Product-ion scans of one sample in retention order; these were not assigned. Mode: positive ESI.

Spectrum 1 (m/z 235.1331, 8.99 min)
>20%: 81.0706 93.0704 95.0861 105.0703 107.0859 119.0858 123.0807 133.1013 147.0804 147.1168 151.0754 161.0961 175.0754 175.1118 189.1274 207.1377 217.1223 235.1317
<20%: 67.0551 91.0548 109.0652 109.1015 121.1015 131.0857 133.0648 135.0806 157.1012 161.0599 161.1324 171.1167 175.1480 189.0910 193.1220 203.1062 217.1569 218.1898

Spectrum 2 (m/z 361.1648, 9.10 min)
>20%: 59.0501 69.0344 81.0707 83.0499 93.0705 95.0862 107.0860 109.0653 111.0448 119.0859 121.1020 123.0805 133.1013 135.0807 145.1013 157.1014 159.1172 171.1171 199.1119 213.1287 227.1075 227.1427 241.1222 255.1373 269.1548 283.1333 283.1690 287.1639 301.1436 301.1797 315.1594 329.1389 329.1757 343.1577 343.1879 361.1636

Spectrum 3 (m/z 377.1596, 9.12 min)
>20%: 81.0706 83.0499 91.0548 95.0862 99.0445 107.0861 109.0652 109.1017 119.0861 121.1016 133.1015 137.0598 145.1011 157.1014 161.0962 211.1122 215.1068 229.1222 239.1439 243.1382 257.1167 257.1536 271.1371 271.1672 281.1536 285.1495 299.1285 299.1648 303.1598 317.1385 317.1760 327.1587 345.1708 359.1478 359.1870 377.1577

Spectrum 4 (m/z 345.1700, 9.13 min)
>20%: 69.0343 70.0661 81.0707 83.0500 91.0548 93.0705 95.0861 97.0655 105.0701 107.0860 109.0654 109.1016 119.0857 121.1014 123.0804 133.1014 135.0806 157.1016 159.1164 171.1162 183.1175 185.0964 194.0843 197.1327 211.1125 225.1276 239.1438 243.1384 257.1528 267.1382 285.1492 299.1649 313.1436 327.1591 327.1959 345.1694

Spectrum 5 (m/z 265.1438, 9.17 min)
>20%: 81.0706 93.0705 95.0861 107.0859 109.0653 109.1015 119.0858 121.1015 123.0807 133.1012 135.0806 145.1012 149.0961 159.1169 163.1117 173.0961 177.0910 187.1119 191.1067 205.0857 205.1222 219.1372 233.1172 247.1326 247.1686 265.1425
<20%: 67.0551 69.0707 105.0703 111.0445 131.0856 135.1168 137.0961 161.0961 163.0752 177.1271

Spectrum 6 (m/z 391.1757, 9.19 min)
>20%: 69.0707 81.0705 83.0497 93.0705 95.0861 97.0656 105.0704 107.0861 109.0654 109.1017 119.0859 121.1015 123.0809 131.0859 133.1011 135.0805 145.1008 149.0234 151.0754 159.1169 171.1169 183.1168 211.1120 215.1064 229.1230 253.1230 267.1397 271.1336 285.1487 299.1279 313.1434 313.1800 331.1537 359.1474 373.2041 391.1738

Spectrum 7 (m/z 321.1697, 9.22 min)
>20%: 69.0707 81.0706 107.0859 109.1016 119.0859 173.0964 187.1118 201.1272 243.1378 261.1112 261.1473 275.1644 289.1803 303.1590 321.1685
<20%: 73.0657 93.0704 95.0860 105.0702 109.0652 121.1015 123.0808 129.0913 133.1014 135.0805 145.1013 159.0805 159.1169 175.1116 177.0908 201.0910 215.1066 215.1425 229.1222 271.1677 289.1444

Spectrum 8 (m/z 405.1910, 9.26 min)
>20%: 81.0706 83.0499 93.0705 95.0498 95.0861 97.0651 99.0446 107.0858 109.0652 109.1016 119.0858 121.0651 121.1015 123.0806 131.0859 133.1014 135.0806 137.0960 145.1015 147.0806 157.1011 159.1174 171.1165 212.1179 225.1281 267.1383 281.1536 285.1490 295.1327 299.1644 309.1478 313.1434 327.1589 345.1703 387.1799 405.1896

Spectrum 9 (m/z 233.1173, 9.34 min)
>20%: 105.0702 119.0858 131.0857 145.1011 159.0806 159.1169 173.0961 173.1325 187.1117 187.1481 191.1065 205.1222 215.1070 215.1428 233.1163
<20%: 81.0706 91.0548 93.0706 95.0863 107.0859 117.0701 121.0652 121.1015 123.0807 133.1013 135.0805 145.0649 147.1168 149.0962 173.0600 175.1118 177.0909 191.1432 201.0545 201.0907 205.1584

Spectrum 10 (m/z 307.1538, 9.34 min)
>20%: 69.0707 81.0706 93.0704 95.0861 105.0703 107.0859 109.0653 109.1017 119.0857 121.0287 121.1014 123.0806 133.1013 137.0961 145.1011 159.1169 173.0961 187.1117 201.1275 205.1218 215.1064 229.1221 247.1324 275.1283 289.1799 307.1528
<20%: 95.0497 97.0652 131.0855 135.0805 149.0961 159.0804 163.0755 247.0951 275.1642 289.1435

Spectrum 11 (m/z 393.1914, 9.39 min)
>20%: 69.0707 81.0707 83.0499 83.0861 93.0706 95.0498 95.0861 97.0654 105.0701 107.0860 109.0651 109.1015 119.0859 121.0400 121.1014 123.0809 133.1013 135.0806 137.0959 145.1012 157.1018 159.0809 159.1172 161.0961 171.1169 199.1117 213.1277 227.1076 241.1232 255.1382 259.1327 283.1342 301.1451 315.1597 361.1652 393.1895

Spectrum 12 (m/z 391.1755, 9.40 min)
>20%: 57.0708 69.0707 81.0707 93.0706 95.0497 95.0861 97.0654 105.0702 107.0859 109.0653 109.1017 119.0859 121.1013 123.0807 131.0857 133.1014 135.0806 145.1012 149.0234 157.1014 173.0959 197.0961 211.1123 215.1070 229.1226 271.1335 285.1486 299.1281 299.1648 313.1435 313.1804 331.1543 350.2303 359.1492 373.2033 391.1734

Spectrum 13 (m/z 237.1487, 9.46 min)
>20%: 67.0551 69.0707 79.0550 81.0707 83.0499 93.0705 95.0861 97.0653 107.0860 109.0652 109.1016 111.0445 119.0858 121.0652 121.1014 123.0807 131.0856 133.1013 135.0806 135.1169 137.0962 145.1012 149.0961 159.1168 163.0753 163.1118 163.1481 177.0910 177.1273 179.1067 181.1586 182.1037 195.1004 205.1222 219.1375 237.1470

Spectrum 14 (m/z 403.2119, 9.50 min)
>20%: 69.0708 81.0706 83.0499 93.0706 95.0498 95.0861 97.0653 105.0703 107.0859 109.0654 109.1017 111.0806 119.0857 121.1014 123.0553 123.0807 133.1015 135.0804 145.1013 147.0807 151.0759 159.1167 161.0964 171.1163 173.0959 177.0913 189.0913 255.1401 283.1697 297.1490 311.1648 325.1798 343.1530 343.1879 371.1890 385.2017

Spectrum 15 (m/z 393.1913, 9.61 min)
>20%: 69.0345 69.0708 81.0707 93.0704 95.0862 97.0655 105.0703 107.0860 109.0653 109.1016 113.0605 119.0858 121.1014 123.0808 133.1013 135.0804 137.0964 145.1016 149.0962 157.1014 159.1171 161.0960 171.1173 183.1173 199.1117 213.1280 227.1069 241.1217 255.1365 283.1328 287.1288 301.1438 315.1599 333.1701 361.1655 393.1882

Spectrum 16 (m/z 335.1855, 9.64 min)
>20%: 69.0708 81.0706 93.0705 95.0861 97.0653 105.0704 107.0861 109.0653 109.1015 119.0857 121.1014 123.0807 125.0962 133.1012 135.0806 145.1014 147.1170 149.0962 157.1009 159.1169 171.1168 173.0963 173.1325 175.1117 187.1116 201.1272 215.1069 215.1433 243.1387 257.1167 257.1538 275.1284 275.1644 303.1593 317.1746 335.1844

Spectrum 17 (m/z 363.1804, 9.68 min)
>20%: 69.0708 81.0706 83.0497 91.0547 93.0705 95.0861 97.0653 105.0704 107.0859 109.0651 109.1017 119.0858 121.1014 123.0808 133.1016 135.0806 137.0959 147.0805 147.1169 151.0754 157.1014 159.1166 174.0906 175.1110 192.1019 197.1320 210.1125 215.1069 229.1219 243.1379 257.1534 271.1329 285.1484 303.1592 331.1536 363.1787

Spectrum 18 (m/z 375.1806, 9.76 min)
>20%: 57.0709 69.0708 81.0707 83.0499 95.0861 97.0654 105.0703 107.0860 109.0653 109.1018 119.0858 121.1016 123.0808 133.1013 135.0807 137.0961 145.1013 157.1013 171.1167 173.0957 199.1123 209.1309 213.1277 241.1229 255.1377 269.1539 283.1324 292.2026 293.1863 297.1484 302.1867 315.1592 329.1744 343.1544 357.1694 375.1788

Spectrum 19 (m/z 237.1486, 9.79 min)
>20%: 67.0551 69.0707 81.0706 83.0863 93.0705 95.0861 97.0654 99.0810 107.0860 109.0652 109.1016 111.0445 119.0858 121.0651 121.1014 123.0808 123.1171 131.0858 133.1012 135.0806 135.1169 137.0961 145.1013 149.0962 149.1325 159.1168 163.0754 163.1117 172.9898 177.0910 177.1273 179.1067 195.1024 205.1217 219.1379 237.1468

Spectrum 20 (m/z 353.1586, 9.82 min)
>20%: 353.1565
<20%: 69.0708 81.0706 83.0499 83.0863 93.0704 95.0497 95.0862 97.0652 99.0447 105.0704 107.0859 109.0652 109.1016 111.0809 113.0601 119.0859 121.1015 123.0808 123.1170 125.0963 133.1010 135.0806 135.1170 137.0959 139.0755 145.1012 147.1168 149.0961 159.1168 163.1119 173.0959 187.1116 201.0914 215.1066 233.1155

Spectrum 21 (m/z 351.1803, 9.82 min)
>20%: 55.0552 69.0707 81.0707 83.0864 93.0705 95.0498 95.0861 97.0654 107.0859 109.0653 109.1017 111.0807 113.0601 119.0858 121.1016 123.0807 123.1171 133.1012 135.0807 137.0961 145.1012 147.1166 149.0962 157.1009 159.1168 161.0965 163.1117 189.0912 213.1275 231.1014 231.1377 259.1325 273.1486 319.1540 333.1700 351.1787

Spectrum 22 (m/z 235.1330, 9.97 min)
>20%: 81.0707 93.0705 95.0861 105.0703 107.0861 109.1016 119.0858 121.1015 123.0808 133.1013 137.0962 147.0805 147.1169 161.0962 161.1325 175.0756 175.1119 175.1482 179.0703 203.1064 207.1374 217.1227 217.1587 235.1319
<20%: 57.0708 69.0708 135.1169 157.1013 159.1171 161.0596 177.1275 189.1276 189.1642 193.1223 203.0704 217.1948

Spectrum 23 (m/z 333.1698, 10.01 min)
>20%: 57.0708 69.0707 81.0706 83.0863 91.0548 93.0704 95.0861 98.9847 105.0703 107.0860 109.0653 109.1017 119.0858 121.1015 123.0806 123.1172 133.1012 135.0806 145.1010 157.1011 159.1169 161.0956 171.1168 175.1113 185.1326 199.1119 213.1277 227.1434 241.1224 255.1378 259.1316 273.1487 301.1438 315.1588 315.1956 333.1686

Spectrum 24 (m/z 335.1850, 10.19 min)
>20%: 67.0551 69.0708 81.0707 83.0863 93.0704 95.0497 95.0862 97.0653 105.0704 107.0860 109.0652 109.1017 111.0809 119.0859 121.1015 123.0808 123.1169 133.1013 135.0804 137.0960 139.0754 145.1013 147.1169 149.0961 159.1170 173.1322 215.1427 229.1228 243.1382 257.1535 275.1280 275.1643 285.1490 303.1594 317.1746 335.1841

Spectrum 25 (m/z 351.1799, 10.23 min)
>20%: 67.0552 69.0707 73.0656 81.0706 83.0499 83.0862 93.0705 95.0861 97.0653 105.0703 107.0860 109.0653 109.1017 111.0808 119.0858 121.1014 123.0808 123.1172 129.0913 133.1014 135.0806 135.1169 137.0961 139.0756 145.1012 147.1164 155.1066 159.1171 171.1168 175.1115 217.1224 259.1321 273.1496 351.1790
<20%: 161.0966 251.1290

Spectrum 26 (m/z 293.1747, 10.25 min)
>20%: 69.0707 81.0706 93.0705 95.0862 107.0860 109.1017 119.0858 121.1014 123.0807 123.1171 137.0961 145.1011 149.0962 163.0754 177.0909 215.1429 233.1534 243.1380 261.1486 275.2006 293.1735
<20%: 67.0551 83.0863 97.0653 109.0652 111.0809 131.0857 133.1013 135.0806 135.1170 159.1169 173.0964 173.1324 219.1376 233.1161 279.1590

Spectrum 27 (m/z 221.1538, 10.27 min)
>20%: 81.0706 91.0548 93.0705 95.0861 105.0703 107.0860 109.1016 119.0858 121.1015 123.0807 133.1013 137.0961 147.0806 147.1169 161.0961 161.1325 163.1117 175.1120 175.1481 179.1068 181.1223 203.1432 221.1527
<20%: 67.0551 69.0707 79.0550 97.0654 109.0652 135.1169 145.1012 185.1326 189.0910 189.1275 193.1589 203.1068 203.1794

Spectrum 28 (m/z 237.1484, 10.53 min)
>20%: 57.0708 67.0551 69.0707 81.0706 83.0863 93.0704 95.0861 97.0653 107.0860 109.0652 109.1016 119.0858 121.1015 123.0806 123.1171 133.1012 135.0805 135.1169 137.0962 145.1012 149.0963 149.1326 159.1169 161.1324 163.1117 163.1481 172.9895 177.0912 177.1273 177.1636 179.1066 191.1430 205.1222 219.1380 219.1737 237.1470

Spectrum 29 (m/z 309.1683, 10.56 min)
>20%: 55.0551 57.0708 67.0551 69.0707 71.0864 79.0550 81.0706 83.0863 93.0706 95.0861 97.0654 107.0860 109.0652 109.1017 111.0809 115.0394 119.0858 121.1014 123.0807 123.1170 125.0962 133.1013 135.1169 137.0598 137.0962 147.1169 151.1117 161.1326 175.1118 179.1070 193.1223 195.1379 277.1801 277.2160 291.1955 309.1678

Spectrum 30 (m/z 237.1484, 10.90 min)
>20%: 57.0708 67.0550 69.0707 79.0549 81.0706 83.0498 83.0862 93.0704 95.0860 97.0653 107.0859 109.0652 109.1015 111.0444 113.0236 113.0600 119.0858 121.1013 123.0806 125.0599 135.0804 135.1168 137.0961 149.0961 149.1325 159.1168 163.1116 163.1480 167.1429 172.9894 177.1272 179.1065 191.1428 209.1165 219.1380 237.1473

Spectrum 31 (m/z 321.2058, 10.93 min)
>20%: 69.0707 81.0706 83.0863 95.0860 107.0859 109.1016 121.1014 123.0807 123.1171 135.1169 219.1378 289.1797 321.2050
<20%: 57.0708 67.0551 93.0705 97.0653 97.1017 109.0653 111.0808 119.0856 133.1014 135.0804 137.0961 145.1015 147.1169 149.0961 149.1324 159.1168 163.1117 191.1065 191.1429 243.1740 271.1692 303.1953 303.2316

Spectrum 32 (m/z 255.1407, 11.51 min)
>20%: 198.0810
<20%: 83.0612 91.0331 108.0564 116.0278 125.0825 150.0771 156.0592 199.0841 200.0765

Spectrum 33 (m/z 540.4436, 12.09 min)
>20%: 89.0598 133.0852 327.1992
<20%: 57.0705 69.0704 71.0859 81.0700 83.0857 85.1014 87.0441 90.0632 95.0855 97.0648 97.1010 99.0441 99.0803 107.0699 107.0852 109.0646 109.1009 113.0593 119.0849 121.1007 123.0799 123.1165 125.0954 130.0856 134.0885 135.1159 137.0954 177.1110 195.1210 221.1365 239.1467 283.1731 328.2029

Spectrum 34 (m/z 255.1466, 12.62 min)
>20%: 198.0809
<20%: 57.0708 74.0610 83.0611 88.0764 91.0331 102.0919 108.0561 111.0445 116.0280 116.1075 125.0825 137.0963 156.0591 199.0839 200.0762 255.1461

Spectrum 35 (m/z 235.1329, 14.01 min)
>20%: 57.0708 95.0861 107.0860 109.0652 109.1016 113.0600 119.0858 121.1014 123.0807 133.1014 135.0804 135.1168 137.0961 147.1167 159.1167 161.1327 175.1117 175.1475 177.0910 177.1274 193.1222 217.1226 217.1587 235.1317
<20%: 69.0706 81.0705 83.0861 93.0704 123.1168 149.0961 151.1120 161.0959 179.0705 189.1275 189.1627 193.1589

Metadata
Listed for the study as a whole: Synechococcus, environmental samples
Mass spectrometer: Q Exactive
Method: Pos mode, MS2
Project: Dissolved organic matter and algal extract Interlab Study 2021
